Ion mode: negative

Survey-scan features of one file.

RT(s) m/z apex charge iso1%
155 837.033 3.8e1 - -
155 226.874 1.1e1 - -
155 458.940 3.2e1 - -
155 259.008 2.9e1 - -
156 464.028 3.1e1 - -
156 475.992 1.9e1 - -
156 425.017 1.3e1 - -
157 444.031 1.6e1 - -
159 156.067 1.3e1 - -
159 114.054 3.3e1 - -
159 737.982 1.8e1 - -
160 369.994 2.7e1 - -
160 341.094 2.5e1 - -
160 751.089 1.8e1 - -
160 513.905 1.6e1 - -
160 403.949 1.2e1 - -
160 726.042 7.7e0 - -
160 662.069 4.3e1 - -
160 775.026 5.1e0 - -
161 783.037 1.2e1 - -
161 530.894 9.1e0 - -
162 357.074 2.1e1 - -
162 173.868 4.8e0 - -
163 218.104 3.7e1 - -
163 161.042 7.7e0 - -
163 100.934 5.1e0 - -
164 102.948 1.7e1 - -
164 727.195 3.4e1 - -
165 357.085 1.2e1 - -
166 418.002 2.3e1 - -
166 121.024 1.2e1 - -
166 237.966 1.5e1 - -
167 134.989 1.0e1 - -
167 146.941 1.1e1 - -
167 159.895 4.1e0 - -
167 429.799 3.0e0 - -
169 422.021 1.2e1 - -
170 375.050 2.2e1 - -
172 183.010 1.4e1 - -
172 182.025 1.6e1 - -
172 833.276 1.5e1 - -
174 262.865 6.1e0 - -
176 533.133 1.5e1 - -
177 121.026 8.1e0 - -
177 137.010 3.8e1 - -
177 178.977 5.1e0 - -
178 118.991 8.1e0 - -
178 729.192 2.9e1 - -
178 116.926 2.1e1 - -
180 158.976 2.5e1 - -
180 203.972 1.1e1 - -
181 1153.387 1.8e1 - -
182 322.091 2.7e1 - -
182 162.978 1.0e1 - -
182 132.864 5.1e0 - -
182 206.967 1.5e1 - -
182 405.131 1.4e1 - -
183 183.009 2.6e1 - -
183 178.974 7.1e0 - -
184 358.028 2.4e1 - -
184 103.920 1.1e1 - -
185 143.043 2.0e0 - -
186 134.984 9.1e0 - -
186 146.937 1.6e1 - -
186 410.047 6.1e0 - -
188 306.074 2.3e1 - -
189 473.033 3.0e0 - -
190 393.091 3.0e1 - -
190 102.949 2.0e1 - -
190 151.044 3.0e0 - -
191 345.070 8.1e0 - -
191 118.990 7.9e0 - -
191 190.924 5.1e0 - -
192 206.973 1.1e1 - -
193 153.016 1.1e1 - -
193 217.013 8.9e0 - -
193 117.053 3.0e1 - -
193 103.915 1.4e1 - -
194 119.046 1.2e1 - -
194 207.029 1.2e1 - -
194 138.023 8.1e0 - -
194 358.023 3.0e1 - -
195 193.046 3.1e1 - -
196 209.042 2.0e1 - -
196 514.148 3.5e1 - -
197 178.976 7.1e0 - -
199 766.140 2.9e1 - -
199 768.130 8.1e0 - -
200 103.918 1.1e1 - -
200 128.930 3.0e0 - -
200 785.151 1.4e1 - -
200 146.937 1.2e1 - -
201 183.010 1.2e1 - -
202 165.053 2.5e1 - -
203 492.618 3.4e1 - -
204 345.911 3.3e1 - -
204 358.018 2.4e1 - -
204 1022.107 2.2e1 - -
204 999.061 1.4e1 - -
204 935.057 3.5e1 - -
204 721.003 3.3e1 - -
204 116.927 2.8e1 - -
204 247.836 2.6e1 - -
204 797.137 2.1e1 - -
204 814.125 2.0e1 - -
204 195.024 1.8e1 - -
204 926.129 1.7e1 - -
204 332.011 1.6e1 - -
204 977.017 1.5e1 - -
204 184.870 8.4e0 - -
205 497.039 2.4e1 - -
205 115.919 1.3e1 - -
205 542.981 1.2e1 - -
205 461.037 2.6e1 - -
205 311.920 2.2e1 - -
206 152.894 3.7e1 - -
206 499.966 3.1e1 - -
206 547.963 3.0e1 - -
206 502.965 2.1e1 - -
207 208.032 3.6e1 - -
207 406.018 8.1e0 - -
208 547.154 1.7e1 - -
208 173.870 5.1e0 - -
209 431.164 5.1e0 - -
210 784.123 2.9e1 - -
210 146.939 1.0e1 - -
210 549.957 5.1e0 - -
211 160.038 3.8e1 - -
211 102.948 1.6e1 - -
211 206.970 9.1e0 - -
211 390.069 3.9e1 - -
212 636.152 2.7e1 - -
212 183.014 1.8e1 - -
212 1216.412 1.2e1 - -
213 624.138 3.6e1 - -
213 247.058 3.4e1 - -
213 402.100 8.6e0 - -
214 611.147 1.8e1 - -
215 135.044 3.9e1 - -
215 162.975 9.0e0 - -
215 165.021 6.1e0 - -
216 1377.920 6.1e0 - -
216 229.016 5.1e0 - -
216 396.122 3.9e1 - -
217 223.021 2.3e1 - -
217 134.990 7.1e0 - -
217 910.287 6.2e0 - -
217 481.051 4.1e0 - -
217 116.925 2.6e1 - -
218 351.107 1.1e1 - -
218 463.044 1.4e1 - -
218 611.136 9.1e0 - -
219 1537.016 1.5e1 - -
219 177.021 1.2e1 - -
219 123.042 4.1e0 - -
219 151.039 3.4e1 - -
219 102.948 2.6e1 - -
219 178.973 1.0e1 - -
219 103.917 9.2e0 - -
219 105.034 8.8e0 - -
219 1154.319 7.1e0 - -
219 117.926 6.7e0 - -
219 118.992 6.1e0 - -
220 151.037 3.5e1 - -
220 492.097 3.2e1 - -
220 146.940 7.9e0 - -
221 107.049 2.0e1 - -
221 581.174 4.2e1 - -
222 446.096 2.1e1 - -
222 183.013 1.6e1 - -
222 146.058 1.2e1 - -
222 575.155 1.1e1 - -
222 523.120 9.1e0 - -
222 484.013 5.1e0 - -
222 121.029 1.5e1 - -
222 639.198 6.1e0 - -
223 121.025 2.2e1 - -
224 206.973 1.2e1 - -
224 190.051 1.2e1 - -
224 492.086 2.9e1 - -
224 1533.347 1.3e1 - -
224 107.047 6.1e0 - -
225 777.184 3.3e1 - -
225 116.926 2.4e1 - -
225 555.024 9.0e0 - -
225 385.103 2.9e1 - -
225 938.042 2.4e1 - -
225 448.037 2.1e1 - -
225 893.046 8.7e0 - -
226 101.023 1.6e1 - -
226 781.174 1.6e1 - -
229 466.074 3.8e1 - -
229 365.139 3.8e1 - -
230 396.165 4.1e1 - -
230 820.146 3.4e1 - -
230 193.047 2.4e1 - -
230 971.079 1.4e1 - -
230 527.021 3.7e1 - -
230 774.231 3.1e1 - -
230 289.071 2.1e1 - -
